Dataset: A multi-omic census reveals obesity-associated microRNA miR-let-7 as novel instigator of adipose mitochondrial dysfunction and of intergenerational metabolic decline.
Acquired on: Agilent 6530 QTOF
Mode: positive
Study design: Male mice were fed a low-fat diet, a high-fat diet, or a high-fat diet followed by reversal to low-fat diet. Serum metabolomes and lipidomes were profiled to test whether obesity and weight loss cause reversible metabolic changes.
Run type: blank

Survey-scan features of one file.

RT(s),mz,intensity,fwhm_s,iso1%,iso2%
57,131.929,8.5e2,4,-,-
57,239.935,8.2e2,3,-,-
57,257.978,8.1e2,4,-,-
58,172.955,1.7e3,4,-,-
58,219.150,1.2e3,4,-,-
58,183.996,1.3e3,3,-,-
58,61.039,1.2e3,3,-,-
58,185.138,1.1e3,3,-,-
58,276.160,9.2e2,2,-,-
58,199.978,2.7e3,3,-,-
58,234.956,2.5e3,2,-,-
58,236.945,7.9e2,4,-,-
59,199.981,2.5e3,4,-,-
59,144.035,1.1e3,3,-,-
59,107.967,8.8e2,2,-,-
59,187.998,8.6e2,2,-,-
59,244.954,2.0e3,3,-,-
59,325.159,1.8e3,3,-,-
59,419.313,8.3e2,5,-,-
60,94.504,2.2e3,2,-,-
60,139.085,1.2e3,3,-,-
60,139.965,1.1e3,4,-,-
60,172.957,1.0e3,8,-,-
60,159.963,8.3e2,3,-,-
60,222.991,7.5e2,2,-,-
60,163.018,2.8e3,3,-,-
60,139.968,1.2e3,3,-,-
60,206.118,1.2e3,2,-,-
60,323.147,1.1e3,4,-,-
60,147.110,7.4e2,3,-,-
60,146.081,2.2e3,7,-,-
60,177.005,1.9e3,4,-,-
60,86.518,1.4e3,3,-,-
60,235.129,8.9e2,2,-,-
60,199.026,8.0e2,6,-,-
60,160.100,7.7e2,1,-,-
61,201.019,1.6e3,3,-,-
61,145.106,7.3e2,3,-,-
61,228.989,2.4e3,3,-,-
61,159.112,1.9e3,2,-,-
61,193.117,1.6e3,4,-,-
61,119.087,8.5e2,6,-,-
61,209.019,3.1e3,4,-,-
61,144.060,2.1e3,3,-,-
61,134.044,1.4e3,3,-,-
61,428.224,1.3e3,2,-,-
62,230.126,1.6e3,2,-,-
62,247.129,1.3e3,2,-,-
62,240.956,1.3e3,3,-,-
62,363.116,1.2e3,2,-,-
62,224.987,1.1e3,4,-,-
62,133.575,1.0e3,3,-,-
62,229.118,8.9e2,3,-,-
62,149.986,7.3e2,4,-,-
62,231.132,2.0e3,4,-,-
62,129.077,1.1e3,4,-,-
62,145.042,1.1e3,3,-,-
62,270.017,9.5e2,3,-,-
62,197.997,8.9e2,3,-,-
62,224.125,8.7e2,4,-,-
62,159.007,1.6e3,4,-,-
62,149.098,1.2e3,6,-,-
62,219.145,1.1e3,8,-,-
62,171.994,8.0e2,6,-,-
62,108.961,7.5e2,7,-,-
63,391.284,8.1e2,15,-,-
63,143.958,1.1e3,6,-,-
64,293.171,1.8e3,4,-,-
64,110.011,1.7e3,9,-,-
64,134.116,1.3e3,4,-,-
64,145.039,9.7e2,4,-,-
65,130.969,1.1e3,4,-,-
65,257.967,1.1e3,11,-,-
65,124.086,1.0e3,15,-,-
65,60.050,9.1e2,8,-,-
65,149.985,1.0e3,4,-,-
65,109.946,9.0e2,5,-,-
65,180.990,1.2e3,15,-,-
65,108.091,9.4e2,7,-,-
65,108.962,9.2e2,4,-,-
65,82.023,8.4e2,10,-,-
65,146.079,8.3e2,4,-,-
66,102.053,1.5e3,3,-,-
66,123.055,8.8e2,11,-,-
66,142.046,1.8e3,3,-,-
66,234.954,1.4e3,6,-,-
66,140.962,1.3e3,14,-,-
66,184.989,1.2e3,5,-,-
66,90.008,1.1e3,8,-,-
66,96.964,8.5e2,4,-,-
66,90.510,1.5e3,3,-,-
66,138.966,9.9e2,6,-,-
66,109.077,7.9e2,11,-,-
67,247.165,1.9e3,3,-,-
67,144.036,1.5e3,14,-,-
67,183.988,1.2e3,2,-,-
67,194.120,1.0e3,2,-,-
67,287.887,7.4e2,7,-,-
67,236.942,9.6e2,8,-,-
67,294.016,8.0e2,4,-,-
67,218.981,7.5e2,3,-,-
67,203.139,3.4e3,3,-,-
67,149.988,1.1e3,3,-,-
68,140.967,1.0e3,3,-,-
68,288.141,7.7e2,2,-,-
68,207.985,2.2e3,9,-,-
68,96.961,9.7e2,4,-,-
68,263.075,2.0e3,4,-,-
69,119.086,7.5e2,2,-,-
69,159.003,2.6e3,8,-,-
69,151.034,1.4e3,21,-,-
69,694.144,8.1e2,11,-,-
70,178.071,3.2e3,4,-,-
70,116.976,2.7e3,117,-,-
70,216.123,1.9e3,3,-,-
70,223.989,1.5e3,14,-,-
70,140.066,1.1e3,4,-,-
70,160.060,7.7e2,4,-,-
70,149.951,7.6e2,2,-,-
70,132.002,9.6e2,14,-,-
70,177.957,7.6e2,5,-,-
71,150.097,2.1e3,4,-,-
71,90.009,1.0e3,8,-,-
71,199.027,9.7e2,10,-,-
71,108.960,9.1e2,11,-,-
71,146.092,2.1e3,3,-,-
71,159.008,1.8e3,3,-,-
71,234.949,1.0e3,3,-,-
71,72.081,7.3e2,2,-,-
72,130.045,1.9e3,6,-,-
72,110.008,1.5e3,3,-,-
72,184.988,1.3e3,3,-,-
72,199.990,8.1e2,3,-,-
72,170.041,7.6e2,4,-,-
72,187.046,1.6e3,6,-,-
72,72.938,1.2e3,8,-,-
72,419.315,1.0e3,15,-,-
73,304.148,2.8e3,4,-,-
73,254.025,1.3e3,2,-,-
73,114.017,1.1e3,5,-,-
73,391.282,1.1e3,4,-,-
73,235.006,1.1e3,3,-,-
73,60.054,8.2e2,4,-,-
73,151.094,7.3e2,5,-,-
73,130.095,1.0e3,4,-,-
73,257.972,8.1e2,2,-,-
73,234.952,8.1e2,2,-,-
73,290.142,1.1e3,4,-,-
73,188.003,8.3e2,5,-,-
74,153.054,2.3e3,4,-,-
74,206.102,2.4e3,5,-,-
74,217.079,2.4e3,4,-,-
74,254.028,1.3e3,4,-,-
74,214.140,1.2e3,3,-,-
74,98.024,1.1e3,5,-,-
74,176.051,8.9e2,3,-,-
74,99.041,8.7e2,7,-,-
74,115.018,3.1e3,5,-,-
74,172.034,2.1e3,4,-,-
74,290.137,1.1e3,4,-,-
74,202.056,8.6e2,5,-,-
74,145.050,8.1e2,2,-,-
75,291.115,2.6e3,4,-,-
75,113.964,2.5e3,6,-,-
75,321.074,2.3e3,3,-,-
75,135.530,2.3e3,4,-,-
75,127.543,1.0e3,3,-,-
75,161.042,2.4e3,5,23,-
75,233.001,2.1e3,2,-,-
75,204.045,2.1e3,5,-,-
75,106.013,1.1e3,6,-,-
75,102.127,7.2e2,3,-,-
75,99.043,8.2e2,2,-,-
75,236.009,7.8e2,5,-,-
76,198.002,7.3e2,8,-,-
76,154.970,1.4e3,3,-,-
76,139.050,3.5e3,3,-,-
76,172.957,7.9e2,6,-,-
77,148.096,7.8e2,3,-,-
77,195.994,1.9e3,22,-,-
78,234.951,1.1e3,4,-,-
78,143.959,9.1e2,19,-,-
78,60.051,8.0e2,7,-,-
78,287.892,7.6e2,4,-,-
78,164.093,1.8e3,4,-,-
78,197.999,1.0e3,1,-,-
78,177.956,7.8e2,9,-,-
78,178.124,7.5e2,2,-,-
79,128.069,1.8e3,3,-,-
79,223.987,1.6e3,10,-,-
79,154.968,1.5e3,6,-,-
79,224.127,9.2e2,4,-,-
79,234.955,8.9e2,4,-,-
80,159.004,1.9e3,5,-,-
80,257.111,1.4e3,2,-,-
80,293.169,1.3e3,2,-,-
80,254.161,1.2e3,2,-,-
80,269.012,2.6e3,2,-,-
80,229.975,1.9e3,2,-,-
80,248.146,1.4e3,2,-,-
80,419.316,1.1e3,21,-,-
80,245.044,2.8e3,2,-,-
80,142.993,1.9e3,1,-,-
80,135.023,1.6e3,2,-,-
80,615.057,1.1e3,1,-,-
80,89.018,1.0e3,1,-,-
80,158.106,9.0e2,4,-,-
80,275.024,8.1e2,3,-,-
81,120.018,1.3e3,4,-,-
81,176.090,1.2e3,2,-,-
81,172.970,1.1e3,3,-,-
81,283.979,8.1e2,2,-,-
81,694.143,7.6e2,4,-,-
81,142.049,2.5e3,4,-,-
81,205.119,1.1e3,2,-,-
81,149.986,9.8e2,13,-,-
81,142.963,1.5e3,6,-,-
81,257.970,9.5e2,2,-,-
81,128.010,9.2e2,2,-,-
81,148.520,8.5e2,2,-,-
82,265.139,2.3e3,3,-,-
82,210.984,8.4e2,3,-,-
82,171.991,8.2e2,6,-,-
82,239.063,7.5e2,2,-,-
82,139.963,1.9e3,4,-,-
82,202.029,1.7e3,2,-,-
82,174.032,1.6e3,2,-,-
82,161.003,9.8e2,2,-,-
83,137.048,8.0e2,3,-,-
83,185.985,7.8e2,4,-,-
83,113.963,2.0e3,3,-,-
83,232.041,2.0e3,2,-,-
83,944.994,1.0e3,53,-,-
83,149.527,9.1e2,3,-,-
83,74.061,3.5e3,2,-,-
83,200.031,3.0e3,2,-,-
83,262.001,2.9e3,3,-,-
83,135.077,2.3e3,3,-,-
83,136.054,1.6e3,15,-,-
83,100.158,7.4e2,5,-,-
84,87.067,9.9e2,1,-,-
84,171.073,1.1e3,2,-,-
84,156.061,2.6e3,10,-,-
84,234.949,8.3e2,4,-,-
84,89.008,7.3e2,7,-,-
85,231.070,1.2e3,2,-,-
85,151.037,1.1e3,3,-,-
85,132.065,3.2e3,3,-,-
85,159.005,2.1e3,3,-,-
85,90.008,1.1e3,5,-,-
85,106.171,1.1e3,2,-,-
85,122.143,7.6e2,3,-,-
85,193.120,2.3e3,2,-,-
85,171.077,1.3e3,3,-,-
85,694.138,8.7e2,12,-,-
86,194.117,1.3e3,9,-,-
86,145.037,9.8e2,3,-,-
86,149.096,8.5e2,2,-,-
86,108.961,1.1e3,26,-,-
86,130.083,1.1e3,2,-,-
86,716.117,9.5e2,6,-,-
86,329.131,8.8e2,2,-,-
86,317.170,8.0e2,2,-,-
86,96.045,8.0e2,1,-,-
86,236.943,7.3e2,3,-,-
86,142.054,1.1e3,2,-,-
86,88.981,7.9e2,6,-,-
87,129.053,3.5e3,2,-,-
87,149.987,1.4e3,29,-,-
87,140.961,1.2e3,1,-,-
87,91.505,1.0e3,14,-,-
87,186.053,9.9e2,2,-,-
87,199.026,8.7e2,3,-,-
87,143.995,8.3e2,4,-,-
87,171.992,7.6e2,2,-,-
87,130.045,1.5e3,4,-,-
87,130.966,1.5e3,7,-,-
87,136.056,1.2e3,2,-,-
87,202.180,3.2e3,2,-,-
87,198.008,1.1e3,4,-,-
87,200.994,7.8e2,14,-,-
88,180.990,1.6e3,33,-,-
88,257.968,1.5e3,17,-,-
88,151.035,1.4e3,18,-,-
88,155.971,7.8e2,3,-,-
88,139.051,3.0e3,3,-,-
88,159.003,2.0e3,5,-,-
88,128.068,1.5e3,6,-,-
88,236.940,1.0e3,5,-,-
88,145.039,1.0e3,5,-,-
88,106.171,9.8e2,2,-,-
89,171.071,8.0e2,3,-,-
89,124.086,1.1e3,2,-,-
89,109.945,1.0e3,14,-,-
90,215.044,2.1e3,2,-,-
90,181.987,1.4e3,26,-,-
90,210.111,7.8e2,2,-,-
90,263.119,3.0e3,2,-,-
90,214.068,1.0e3,4,-,-
90,177.088,7.3e2,3,-,-
90,200.066,7.6e2,2,-,-
91,199.989,1.0e3,12,-,-
91,146.069,8.0e2,3,-,-
91,172.957,7.9e2,9,-,-
91,178.122,1.4e3,35,-,-
92,162.109,1.6e3,3,-,-
92,159.968,1.4e3,29,-,-
93,199.985,9.7e2,4,-,-
93,173.077,9.2e2,8,-,-
93,123.056,8.2e2,2,-,-
93,156.973,7.7e2,5,-,-
93,156.062,2.9e3,3,-,-
93,60.048,1.0e3,24,-,-
93,89.007,7.6e2,3,-,-
94,247.944,8.4e2,14,-,-
94,142.960,1.5e3,2,-,-
94,184.054,7.6e2,6,-,-
94,234.952,1.1e3,19,-,-
95,132.003,8.4e2,23,-,-
95,146.069,8.4e2,3,-,-
95,106.169,8.3e2,5,-,-
95,199.027,7.9e2,4,-,-
95,182.037,7.5e2,6,-,-
95,132.064,2.4e3,3,-,-
95,154.047,2.1e3,2,-,-
95,220.117,1.4e3,3,-,-
95,116.106,1.2e3,3,-,-
95,194.115,1.2e3,3,-,-
95,113.963,1.0e3,8,-,-
95,88.510,1.0e3,9,-,-
95,204.122,1.6e3,2,-,-
95,130.966,1.5e3,7,-,-
96,144.038,1.4e3,9,-,-
97,142.963,1.5e3,4,-,-
97,236.939,1.0e3,10,-,-
97,154.967,2.1e3,73,-,-
97,391.284,1.0e3,43,-,-
98,183.987,1.4e3,29,-,-
98,314.133,9.9e2,3,-,-
98,132.001,1.1e3,2,-,-
99,233.111,1.1e3,6,-,-
99,143.959,1.0e3,33,-,-
99,224.128,9.2e2,9,-,-
99,181.987,1.5e3,14,-,-
99,419.314,9.8e2,11,-,-
99,143.130,8.3e2,4,-,-
100,182.082,1.6e3,3,-,-
101,88.982,8.3e2,8,-,-
101,186.977,7.9e2,3,-,-
101,156.058,1.2e3,6,-,-
101,143.993,9.5e2,4,-,-
101,142.962,1.8e3,6,-,-
101,134.078,1.2e3,4,-,-
101,193.929,1.0e3,10,-,-
101,173.079,9.0e2,4,-,-
102,287.889,1.1e3,13,-,-
102,113.962,7.9e2,4,-,-
102,88.509,1.2e3,4,-,-
102,158.104,7.6e2,6,-,-
103,172.955,8.7e2,3,-,-
103,159.970,1.4e3,2,-,-
104,171.992,7.6e2,19,-,-
104,199.987,7.6e2,4,-,-
104,189.073,3.5e3,5,-,-
104,171.065,1.4e3,6,-,-
104,100.158,7.9e2,4,-,-
104,171.062,1.5e3,3,-,-
104,151.093,8.4e2,8,-,-
105,84.960,2.4e3,69,-,-
105,82.024,9.4e2,3,-,-
105,194.117,3.0e3,4,-,-
105,195.123,7.4e2,5,-,-
105,247.944,1.1e3,15,-,-
105,199.991,1.0e3,4,-,-
106,188.091,1.6e3,3,-,-
106,159.967,1.1e3,2,-,-
107,159.004,2.4e3,5,-,-
107,90.009,1.3e3,11,-,-
107,694.141,9.2e2,30,42,-
107,110.013,1.9e3,4,-,-
107,143.132,8.8e2,10,-,-
107,183.095,7.6e2,3,-,-
107,223.993,2.3e3,29,-,-
107,138.965,1.2e3,58,-,-
107,113.963,9.0e2,18,-,-
108,132.102,2.9e3,2,-,-
108,179.055,1.0e3,2,-,-
108,123.054,9.7e2,6,-,-
108,136.056,1.4e3,21,-,-
108,198.001,1.2e3,23,-,-
108,60.986,8.8e2,8,-,-
108,123.059,7.9e2,2,-,-
108,199.067,2.0e3,3,-,-
108,215.042,7.4e2,3,-,-
108,172.956,7.4e2,5,-,-
109,944.990,9.9e2,7,-,-
109,158.105,8.3e2,5,-,-
109,177.086,7.2e2,2,-,-
110,91.506,1.3e3,3,-,-
110,146.070,1.3e3,13,-,-
